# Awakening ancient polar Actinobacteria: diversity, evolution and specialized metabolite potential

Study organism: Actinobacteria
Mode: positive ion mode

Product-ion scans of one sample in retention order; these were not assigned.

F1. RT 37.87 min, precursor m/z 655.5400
peak_list = {
    244.088: 6,
    253.026: 6,
    284.066: 25,
    326.187: 6,
    335.194: 7,
    344.914: 6,
    389.743: 13,
    389.759: 10,
    389.784: 9,
    399.299: 100,
    400.303: 17,
    472.671: 9,
    480.250: 6,
    510.268: 6,
    617.372: 7,
    646.011: 15
}

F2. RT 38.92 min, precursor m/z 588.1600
peak_list = {
    207.768: 7,
    248.766: 6,
    250.006: 7,
    262.848: 6,
    270.901: 6,
    279.986: 6,
    283.969: 7,
    284.065: 19,
    319.815: 6,
    331.234: 6,
    389.715: 8,
    389.753: 11,
    391.089: 5,
    422.471: 6,
    461.828: 7,
    467.083: 100,
    468.084: 7,
    498.228: 7
}

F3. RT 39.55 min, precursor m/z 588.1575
peak_list = {
    164.017: 4,
    165.016: 3,
    175.957: 4,
    179.828: 4,
    218.243: 4,
    242.293: 4,
    284.066: 15,
    304.949: 4,
    389.751: 13,
    412.419: 5,
    459.127: 4,
    467.082: 100,
    472.666: 7,
    547.762: 5
}

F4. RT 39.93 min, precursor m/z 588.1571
peak_list = {
    207.762: 5,
    254.003: 4,
    257.194: 4,
    257.287: 6,
    284.066: 16,
    315.212: 4,
    365.421: 6,
    389.749: 11,
    412.427: 4,
    459.205: 5,
    467.083: 100,
    546.913: 5,
    574.915: 5
}

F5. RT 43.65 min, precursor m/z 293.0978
peak_list = {
    80.056: 3,
    87.062: 3,
    89.948: 7,
    90.040: 3,
    103.911: 3,
    103.945: 3,
    125.905: 4,
    132.065: 32,
    160.060: 100,
    161.064: 5,
    184.947: 3,
    205.981: 3,
    215.060: 4,
    247.092: 9,
    257.723: 3,
    273.082: 3,
    284.066: 14,
    284.894: 3
}

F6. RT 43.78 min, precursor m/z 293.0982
peak_list = {
    77.035: 3,
    78.007: 3,
    89.949: 4,
    111.865: 3,
    125.023: 3,
    132.066: 29,
    160.061: 100,
    186.832: 4,
    192.132: 3,
    198.831: 3,
    237.113: 4,
    240.757: 3,
    247.092: 9,
    261.128: 3,
    280.222: 4,
    283.302: 3,
    284.066: 11,
    287.145: 3
}
